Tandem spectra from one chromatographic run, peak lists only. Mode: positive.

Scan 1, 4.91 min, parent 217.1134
major [>30%]: 146.0957, 168.0526, 173.0469, 174.9897, 215.0939 | moderate [10-30%]: 173.0076

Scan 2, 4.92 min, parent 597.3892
major [>30%]: 124.0808, 168.0242, 199.1266, 204.1162, 220.9670, 236.1290, 322.1757, 354.0573, 448.1670, 449.1532, 502.4267, 533.8981, 549.1923, 588.5055

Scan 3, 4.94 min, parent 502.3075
major [>30%]: 167.1097, 174.9523, 194.1239, 259.1180, 281.8369, 295.1897, 300.2193, 305.0864, 410.9600, 445.2145, 458.4571, 464.0768, 467.0693, 500.7954

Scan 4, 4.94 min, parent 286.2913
major [>30%]: 106.0851, 132.9881, 142.9667, 148.8187, 171.1335, 219.9831, 227.1201, 230.1166, 241.1824, 243.0059, 244.9920, 249.2020, 268.2682, 284.2740

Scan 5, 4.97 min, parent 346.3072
major [>30%]: 227.2009 | moderate [10-30%]: 109.0301, 123.0437, 128.8925, 145.9731, 146.0572, 167.1819, 174.0141, 222.0392, 272.1247, 288.8789, 318.1313, 331.1919, 344.2235

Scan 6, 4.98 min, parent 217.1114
major [>30%]: 137.1250, 176.9558, 177.0087, 178.9998, 183.1015, 184.0747, 195.9581, 199.1014, 200.0262, 215.0940, 215.1640

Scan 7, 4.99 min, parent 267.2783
major [>30%]: 100.8657, 167.1073, 177.0643, 185.9802, 207.1465, 221.0381, 249.1771, 251.1094, 265.0485

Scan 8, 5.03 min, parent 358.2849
major [>30%]: 104.0336, 113.0747, 149.1345, 183.1741, 212.0986, 273.1891, 298.2678, 305.2151, 312.1299, 314.9345, 337.2814, 341.1992, 341.2446, 342.2475

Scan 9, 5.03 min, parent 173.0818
major [>30%]: 173.0789 | moderate [10-30%]: 112.9541, 113.0472, 130.9675, 140.9729, 158.1181, 169.9927, 171.0555, 171.1127, 171.1414

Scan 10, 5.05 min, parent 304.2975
major [>30%]: 107.0837, 158.9424, 172.0981, 186.0507, 245.0047, 247.1334, 253.8918, 256.2579, 257.2605, 267.1290, 268.2592, 285.1775, 286.2744, 290.1926

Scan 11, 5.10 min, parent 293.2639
major [>30%]: 160.1331 | moderate [10-30%]: 95.0470, 128.9578, 140.1026, 141.1148, 160.1666, 161.1325, 174.9921, 179.1091, 247.0147, 259.8491, 272.8376, 273.2183, 291.1563

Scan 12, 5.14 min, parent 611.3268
major [>30%]: 180.9865, 190.1310, 215.1647, 221.1423, 247.1749, 299.8552, 462.8063, 471.0315, 494.5827, 514.2316, 517.8885, 525.1544, 526.2631, 534.2449

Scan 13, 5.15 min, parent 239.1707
major [>30%]: 120.0257, 175.9889, 176.9590, 177.9579, 178.0220, 181.0132, 212.1370, 212.9986, 221.1127, 221.1512 | minor [<10%]: 156.0053

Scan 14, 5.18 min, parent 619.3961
major [>30%]: 133.0852, 155.0984, 317.2035, 335.1923, 371.8941, 417.9132, 419.2689, 432.9421, 435.1931, 490.5954, 603.3572, 605.3236, 612.1427, 617.3500

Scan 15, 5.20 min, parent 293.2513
major [>30%]: 112.8998, 158.1140, 159.1214, 160.1340, 225.1137, 261.1061, 277.1813, 291.1610 | moderate [10-30%]: 109.1013, 112.0915, 168.9808, 216.1615, 252.9745, 291.1372

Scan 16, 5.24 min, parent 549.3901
major [>30%]: 112.0852, 303.1693, 314.8373, 398.1755, 432.2596, 455.9496, 508.9714, 510.0044, 510.6202, 526.9811, 528.6176, 538.0101, 539.0029, 547.3715

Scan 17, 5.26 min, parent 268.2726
major [>30%]: 107.0864, 131.0047, 132.0864, 133.9706, 155.0714, 179.9899, 186.9431, 225.1825, 227.7367, 238.2511, 244.8597, 249.1440, 250.2508, 258.1213

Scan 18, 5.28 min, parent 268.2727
major [>30%]: 99.8577, 111.1162, 159.1918, 173.0637, 189.0138, 211.1216, 214.1476, 221.9782, 236.0907, 237.2386, 237.2693, 239.1303, 245.0061 | moderate [10-30%]: 222.9873

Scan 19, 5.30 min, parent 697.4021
major [>30%]: 235.1744, 285.1893, 338.1063, 393.3031, 437.2000, 524.0348, 557.2738, 557.6873, 560.9343, 565.7610, 680.4253, 688.8337, 691.8765, 694.4302

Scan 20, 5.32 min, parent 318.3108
major [>30%]: 109.1055, 191.0270, 199.9514, 205.0167, 205.2475, 227.0645, 236.1212, 247.2412, 265.2508, 280.2276, 283.2817, 284.1451, 300.2902, 316.3231

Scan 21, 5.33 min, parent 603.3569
major [>30%]: 171.1188, 227.1281, 228.1316, 390.4390, 397.2223, 398.2351, 415.2335, 416.2345, 549.3076, 567.3189, 568.3107, 585.3265, 586.3401, 603.3634

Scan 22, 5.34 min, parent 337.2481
major [>30%]: 122.0223, 188.1173, 203.9325, 244.2123, 270.8866, 276.2015, 278.2257, 278.8999, 293.1232, 305.2793, 305.7697, 310.7540, 315.0809, 335.2220

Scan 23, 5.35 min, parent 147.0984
major [>30%]: 96.0567, 98.9567, 105.9551, 106.0714, 121.9694, 129.1135, 131.0044, 131.9664, 132.0622, 132.9681, 133.0713, 133.9606, 137.1022, 138.0100

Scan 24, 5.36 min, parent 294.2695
major [>30%]: 111.1202, 160.1335 | moderate [10-30%]: 99.0439, 126.0620, 135.1174, 158.1188, 171.1004, 204.9935, 223.1740, 237.1799, 275.2034, 277.2190, 279.2320, 290.8279

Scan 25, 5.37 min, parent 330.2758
major [>30%]: 96.9754, 148.0605, 165.9959, 182.1125, 237.0143, 237.2227, 239.0589, 263.9846, 264.9586, 270.2426, 272.1321, 272.2437, 292.0200, 313.2429

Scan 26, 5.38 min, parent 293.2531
major [>30%]: 160.1346 | moderate [10-30%]: 92.0413, 125.0608, 140.1100, 142.1263, 149.0961, 204.1396, 221.1216, 227.9584, 242.0896, 267.0388, 273.2212, 291.1197, 291.2011

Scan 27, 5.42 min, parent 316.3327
major [>30%]: 123.0351, 123.9816, 150.0572, 191.1799, 199.1440, 240.0719, 241.0100, 261.1019, 265.2661, 276.2669, 284.1977, 294.9547, 308.0416, 314.2117

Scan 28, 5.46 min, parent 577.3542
major [>30%]: 114.0568, 135.1195, 181.1255, 299.1489, 348.2823, 357.6729, 386.2227, 399.2312, 458.4754, 480.8720, 538.7102, 553.3423, 566.2795, 575.3660

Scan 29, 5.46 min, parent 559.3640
major [>30%]: 133.0872, 154.8479, 161.1049, 174.0644, 181.0800, 226.1143, 267.1556, 339.9735, 346.2096, 436.2347, 503.3337, 527.5231, 556.3326, 557.2877

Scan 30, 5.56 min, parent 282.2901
major [>30%]: 125.0898, 135.1197, 150.1354, 158.0937, 171.1367, 185.0268, 215.1968, 217.1569, 239.1974, 249.1873, 264.1172, 265.2502, 274.1414, 280.1836

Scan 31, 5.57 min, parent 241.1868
major [>30%]: 97.0989, 101.9560, 129.9769, 158.9485, 185.9916, 197.1834, 199.9593, 223.1977, 239.1696 | moderate [10-30%]: 148.9333

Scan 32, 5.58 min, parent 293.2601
major [>30%]: 112.0765, 148.0628, 160.1344, 161.1379, 193.9860, 194.9378, 215.1851, 222.9718, 235.2073, 237.1314, 263.1156, 273.1900, 273.2144, 285.1447

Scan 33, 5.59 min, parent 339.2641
major [>30%]: 337.1050 | moderate [10-30%]: 107.9651, 185.0295, 202.9785, 211.9254, 242.8115, 243.1092, 272.0697, 278.2485, 291.1841, 299.1646, 337.2131, 337.2473 | minor [<10%]: 155.0784

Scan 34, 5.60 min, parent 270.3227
major [>30%]: 94.0411, 97.9675, 117.9961, 160.1317, 166.0420, 169.0451, 171.0847, 180.0000, 195.1712, 226.0965, 241.9781, 256.9742

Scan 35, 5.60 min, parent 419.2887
major [>30%]: 100.9919, 155.0164, 208.0904, 227.1333, 272.2929, 339.1964, 381.3000, 386.8256, 392.2569, 402.7299, 409.7080, 410.3647, 417.2255, 417.2602

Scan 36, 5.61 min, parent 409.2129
major [>30%]: 122.0221, 222.9451, 239.1204, 267.0811, 273.8581, 282.1287, 307.0927, 329.0382, 346.1803, 367.1469, 370.1919, 388.8005, 389.1930, 407.1946

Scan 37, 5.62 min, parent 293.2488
major [>30%]: 95.0472, 142.1263, 156.9897, 160.1334, 161.1339, 248.9518, 274.2171, 293.2451 | moderate [10-30%]: 178.1415, 210.1420, 210.8868, 273.2164, 275.0844, 276.1977

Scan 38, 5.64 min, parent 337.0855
major [>30%]: 129.0755, 161.1707, 178.1785, 243.0718, 244.9585, 277.2004, 278.1653, 281.1935, 316.8946, 318.1762, 319.8770, 335.2183, 335.2936 | moderate [10-30%]: 299.0286

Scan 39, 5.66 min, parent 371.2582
major [>30%]: 130.0473, 151.1146, 152.9670, 164.9209, 202.9133, 214.0511, 255.2355, 266.9965, 268.2603, 298.2173, 311.1228, 321.8733, 369.2430, 369.2988

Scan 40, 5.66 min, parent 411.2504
major [>30%]: 131.0863, 213.0538, 277.2238, 284.1812, 297.1461, 307.2811, 323.2241, 333.1694, 352.1698, 357.1541, 365.2696, 396.2235, 409.2812, 409.3255

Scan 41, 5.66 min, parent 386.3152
major [>30%]: 143.8775, 197.0102, 201.1484, 227.1419, 229.2249, 245.1456, 252.2466, 261.2212, 267.2241, 281.2537, 321.2025, 329.1754, 369.2757, 370.2769

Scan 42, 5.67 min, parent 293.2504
major [>30%]: 160.1327 | moderate [10-30%]: 99.0062, 112.9249, 117.0686, 140.1071, 160.1518, 161.1326, 171.1758, 210.1333, 229.9907, 273.2232, 277.1841, 291.1230 | minor [<10%]: 160.1015

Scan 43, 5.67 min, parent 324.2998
major [>30%]: 155.0734, 156.1134, 165.0078, 195.0712, 228.1678, 235.1951, 238.0262, 246.1217, 267.2664, 283.0988, 285.2823, 307.2322, 322.0446, 324.2982

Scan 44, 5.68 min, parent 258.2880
major [>30%]: 85.0329, 135.0018, 166.9408, 184.1700, 239.2068, 240.2751 | moderate [10-30%]: 109.0638, 151.1490, 166.9764, 168.9159, 176.1263, 237.9007, 238.2261, 254.8894

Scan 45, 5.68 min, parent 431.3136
major [>30%]: 283.0823, 304.1502, 329.2443, 339.0576, 343.1330, 345.8956, 355.0967, 365.2015, 387.2356, 412.1326, 422.7882, 428.3379, 429.2238, 429.3351

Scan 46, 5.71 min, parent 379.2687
major [>30%]: 199.0656, 208.0962, 217.9024, 245.2485, 247.8166, 295.0576, 299.2216, 301.1695, 311.1300, 320.9245, 341.1820, 341.2445, 363.2456, 377.1076

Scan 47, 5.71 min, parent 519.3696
major [>30%]: 103.0823, 167.0358, 203.0126, 267.0193, 314.9992, 368.1466, 384.1925, 388.2280, 420.2387, 420.7977, 428.0288, 473.1933, 484.8383, 488.2926

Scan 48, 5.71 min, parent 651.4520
major [>30%]: 133.0874, 157.0995, 193.1196, 205.0818, 210.0988, 261.2019, 398.3575, 410.2803, 444.2848, 461.1812, 466.8992, 475.1475, 569.6899, 649.3579

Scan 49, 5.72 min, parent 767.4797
major [>30%]: 121.0679, 132.1181, 173.1417, 221.1335, 229.0774, 314.9957, 437.2332, 453.2589, 494.9369, 511.1905, 584.5031, 625.3524, 670.1647, 758.4670

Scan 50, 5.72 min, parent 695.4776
major [>30%]: 103.0783, 168.1125, 195.0823, 206.1232, 314.9038, 381.2923, 426.0920, 470.8977, 477.2491, 558.2780, 560.2968, 619.4797, 674.3126, 692.4138

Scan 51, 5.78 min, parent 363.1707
major [>30%]: 241.8388, 275.0052, 305.1570, 306.0162, 321.2345, 325.1731, 336.9756, 348.0449, 360.2292, 361.1059, 361.2403, 361.3025

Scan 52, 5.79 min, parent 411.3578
major [>30%]: 119.0858, 130.0858, 141.0938, 254.9749, 301.9606, 349.1855, 362.9042, 365.2049, 367.6693, 367.7266, 375.2588, 380.1623, 409.2529, 409.2892

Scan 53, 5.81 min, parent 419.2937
major [>30%]: 149.0267, 173.0631, 177.0939, 216.9839, 264.1623, 264.8840, 283.7687, 347.0619, 353.1866, 355.1863, 357.1616, 357.9178, 396.1958, 417.2480

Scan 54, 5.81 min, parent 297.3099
major [>30%]: 107.9713, 155.1106, 159.1361, 160.1292, 164.9898, 184.9483, 185.8613, 213.0915, 238.2135, 239.2429, 253.1670, 257.2494, 258.2548, 295.2137

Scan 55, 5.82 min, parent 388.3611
major [>30%]: 91.0532, 134.9994, 137.1278, 149.0232, 155.0883, 205.1729, 263.9361, 269.2493, 279.1188, 287.0565, 289.0930, 295.2593, 337.2059, 386.7396

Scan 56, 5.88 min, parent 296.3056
major [>30%]: 134.9670, 160.1317, 187.1712, 208.9437, 239.2406, 256.2697, 266.9445, 275.2673, 275.7977, 277.2072, 278.1423, 282.0986, 294.1968, 294.2450

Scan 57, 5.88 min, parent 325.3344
major [>30%]: 121.1050, 125.0986, 135.0040, 267.2664, 278.9825, 284.3053, 285.2770, 303.2976, 307.1451, 317.0047, 319.1517, 323.1534, 323.2169, 323.2813

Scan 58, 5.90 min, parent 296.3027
major [>30%]: 113.1175, 142.9935, 160.1368, 209.1193, 223.1442, 235.2196, 239.2358, 257.2488, 274.1711, 279.2319, 279.2585, 280.1737, 294.2014, 294.2493

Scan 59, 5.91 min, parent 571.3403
major [>30%]: 171.1055, 188.1034, 313.2731, 488.2882, 537.2709, 555.2881, 561.7107, 568.3798 | moderate [10-30%]: 364.2627, 395.2341, 420.2142, 465.7648, 553.3477, 555.3763

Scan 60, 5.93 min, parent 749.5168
major [>30%]: 131.0753, 167.0796, 219.1055, 324.2125, 325.0837, 326.2040, 477.1798, 577.3336, 684.7648, 700.8013, 746.3627, 746.4248, 747.3784, 747.5905

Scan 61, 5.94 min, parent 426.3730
major [>30%]: 163.1143, 284.1077, 293.2116, 307.1175, 307.2614, 322.2343, 324.3272, 340.6790, 351.8458, 357.1996, 367.2464, 371.3455, 410.2483, 424.2132

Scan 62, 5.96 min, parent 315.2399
major [>30%]: 103.9346, 112.1040, 192.9511, 217.2011, 231.0514, 237.2566, 237.9991, 269.0654, 280.2971, 297.1602, 298.3075, 299.3147, 313.1762, 313.2291

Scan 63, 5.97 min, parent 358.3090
major [>30%]: 123.0795, 148.0581, 170.1543, 298.2794, 299.2837, 311.2178, 312.2881, 315.1865, 337.2243, 338.3283, 338.3510, 339.2553, 341.2961, 342.3078

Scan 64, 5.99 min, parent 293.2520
major [>30%]: 160.1338, 273.2170, 274.2173, 275.2013 | moderate [10-30%]: 142.1216, 158.0237, 161.1330, 190.1311, 208.1049, 209.0849, 209.1913, 235.0488, 252.1077, 291.1606

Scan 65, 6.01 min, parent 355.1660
major [>30%]: 114.1334, 121.0985, 178.0008, 203.0749, 243.0659, 268.2694, 289.1607, 305.0598, 313.1839, 324.1227, 331.1885, 338.3456, 339.3422, 353.2639

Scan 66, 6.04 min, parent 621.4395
major [>30%]: 133.0873, 162.9998, 166.0882, 177.1084, 199.1245, 254.1559, 326.1031, 351.2336, 381.2495, 437.3372, 537.7045, 547.3632, 557.1125, 619.3756

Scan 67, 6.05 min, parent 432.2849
major [>30%]: 118.1389, 225.1491, 241.1524, 246.9059, 269.1729, 291.8976, 339.2295, 350.1344, 353.1530, 367.1483, 375.2491, 405.1494, 420.7079, 429.3273

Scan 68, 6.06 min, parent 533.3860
major [>30%]: 131.0887, 177.1126, 251.2049, 262.9479, 268.1228, 277.1743, 304.7750, 329.9486, 352.3273, 369.1476, 399.1721, 461.1813, 466.1601, 514.5117

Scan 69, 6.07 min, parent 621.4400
major [>30%]: 138.0357, 155.1057, 166.0934, 188.1089, 202.0442, 232.1262, 267.1625, 288.0858, 342.0170, 471.2779, 490.1588, 517.1871, 555.6625, 618.2819

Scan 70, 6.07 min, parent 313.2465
major [>30%]: 123.1214, 135.1151, 177.1259, 214.9197, 245.1115, 251.2396, 253.0247, 271.2729, 283.8460, 293.0854, 300.2000, 311.1792, 311.3039

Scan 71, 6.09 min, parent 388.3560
major [>30%]: 132.0998, 147.0067, 186.8066, 206.0660, 269.2577, 283.2562, 295.0576, 296.2242, 312.9366, 321.1989, 328.9372, 349.1727, 350.2498, 386.2779

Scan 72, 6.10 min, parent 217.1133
major [>30%]: 151.0779, 158.0186, 185.0079, 191.9076

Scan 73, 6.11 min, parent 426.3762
major [>30%]: 90.9772, 99.0477, 155.0213, 243.0346, 277.2137, 307.2580, 322.3106, 323.3134, 342.2043, 352.1626, 379.2471, 421.1934, 424.3415, 424.7045

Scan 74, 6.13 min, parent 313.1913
major [>30%]: 105.0715, 155.9616, 215.0594, 243.0655, 253.2175, 282.7170, 287.8895, 303.1683, 310.3053, 311.1634, 311.1987 | moderate [10-30%]: 241.2850

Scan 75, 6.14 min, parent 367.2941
major [>30%]: 128.0647, 161.8635, 179.9892, 192.1362, 276.9321, 312.3627, 325.6609, 327.1924, 339.2548, 349.1964, 359.7003, 365.1319, 365.2274, 365.2541

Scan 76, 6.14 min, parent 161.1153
major [>30%]: 97.9713, 139.9803, 141.9551, 145.0780, 146.0842, 147.0862 | moderate [10-30%]: 115.9816, 140.0580, 159.1561 | minor [<10%]: 112.9015

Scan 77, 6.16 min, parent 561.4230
major [>30%]: 133.0275, 191.1144, 211.0861, 259.1668, 315.2179, 375.7174, 401.1877, 498.4930, 543.3925, 546.8322, 557.8168, 559.3301, 559.3467, 559.8159

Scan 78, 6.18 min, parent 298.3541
major [>30%]: 135.8423, 143.1053, 156.9598, 157.1045, 167.9139, 232.0079, 239.2374, 239.9180, 240.1091, 246.8777, 248.9141, 257.2422, 278.2153, 282.2758

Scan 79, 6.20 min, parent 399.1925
major [>30%]: 283.2633 | moderate [10-30%]: 105.0613, 109.9569, 133.0712, 160.8627, 172.2003, 176.8583, 177.0039, 253.0688, 271.0465, 271.9186, 339.1523, 361.2192, 396.1442

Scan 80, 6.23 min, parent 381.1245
major [>30%]: 275.8833, 313.2037, 341.1117, 344.1836, 351.6957, 379.2138, 379.2391, 379.3438 | moderate [10-30%]: 319.9730, 379.4657 | minor [<10%]: 85.0419

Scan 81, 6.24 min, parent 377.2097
major [>30%]: 161.0367, 240.2383, 240.9081, 263.2089, 297.2343, 298.2400, 306.0576, 310.1896, 326.6527 | moderate [10-30%]: 228.0903, 261.1630, 288.8592, 312.8306, 353.1974

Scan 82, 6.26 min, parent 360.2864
major [>30%]: 105.0347, 160.9862, 163.0728, 166.0879, 225.0174, 245.1047, 299.2761, 315.1470, 329.2074, 336.6830, 358.1546, 358.2525 | moderate [10-30%]: 315.8786, 358.2902

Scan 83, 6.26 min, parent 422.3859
major [>30%]: 146.0863, 146.9830, 168.0168, 168.9931, 243.0313, 249.1587, 285.1913, 321.1426, 365.1282, 381.1207, 389.2552, 396.1636, 398.1304, 419.2351

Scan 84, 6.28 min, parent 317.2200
major [>30%]: 127.9634, 250.7758, 315.1118, 315.2261 | moderate [10-30%]: 136.0092, 141.9720, 155.1476, 172.8851, 186.9180, 236.9406, 237.2194, 271.1480, 272.0695, 315.1395

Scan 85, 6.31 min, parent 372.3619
major [>30%]: 178.0219, 229.0562, 240.2448, 256.8274, 261.2533, 283.2593, 285.1010, 311.2246, 337.3008, 355.0776 | moderate [10-30%]: 135.0086, 181.1631, 294.6953, 304.1116

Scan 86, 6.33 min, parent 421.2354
major [>30%]: 341.2671, 421.2297 | moderate [10-30%]: 99.0437, 159.0982, 168.9518, 181.9459, 311.7828, 342.2632, 350.1899, 380.1543, 402.6896, 419.2476 | minor [<10%]: 333.1618, 393.1635

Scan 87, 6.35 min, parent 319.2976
major [>30%]: 151.1023, 155.1304, 188.1251, 207.1814, 208.9954, 241.0689, 275.9926, 314.8436, 317.2064 | moderate [10-30%]: 133.0896, 237.1061, 281.1469, 292.9625, 313.8205

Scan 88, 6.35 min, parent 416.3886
major [>30%]: 154.9445, 199.1300, 207.8837, 233.1275, 297.2774, 319.2720, 373.1609, 383.0931, 389.6601, 391.1856, 393.3452, 411.3407, 414.3586 | moderate [10-30%]: 348.1191

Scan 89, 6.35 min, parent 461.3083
major [>30%]: 175.1583, 220.8997, 231.0813, 357.1653, 383.1516, 393.1874, 406.1752, 413.2437, 417.1806, 419.1623, 421.2127, 433.0324, 440.1420, 458.2712

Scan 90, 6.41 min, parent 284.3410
major [>30%]: 118.9665, 137.0579, 137.0952, 155.1478, 172.1351, 230.1266, 243.1279, 264.1074, 282.1622

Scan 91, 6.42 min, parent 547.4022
major [>30%]: 221.1186, 233.1519, 354.6990, 362.1616, 388.2357, 470.9906, 491.2163, 501.6526, 512.3336, 533.2977, 534.9436, 535.8649, 543.9003, 545.3422

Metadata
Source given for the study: Homo sapiens
Instrument: maXis
Preparation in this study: Moist swabs (50% ethanol), extracted in ethanol-water (1:1); reverse-phase C18 LC, ESI positive, Bruker maXis Impact MS/MS.
Title: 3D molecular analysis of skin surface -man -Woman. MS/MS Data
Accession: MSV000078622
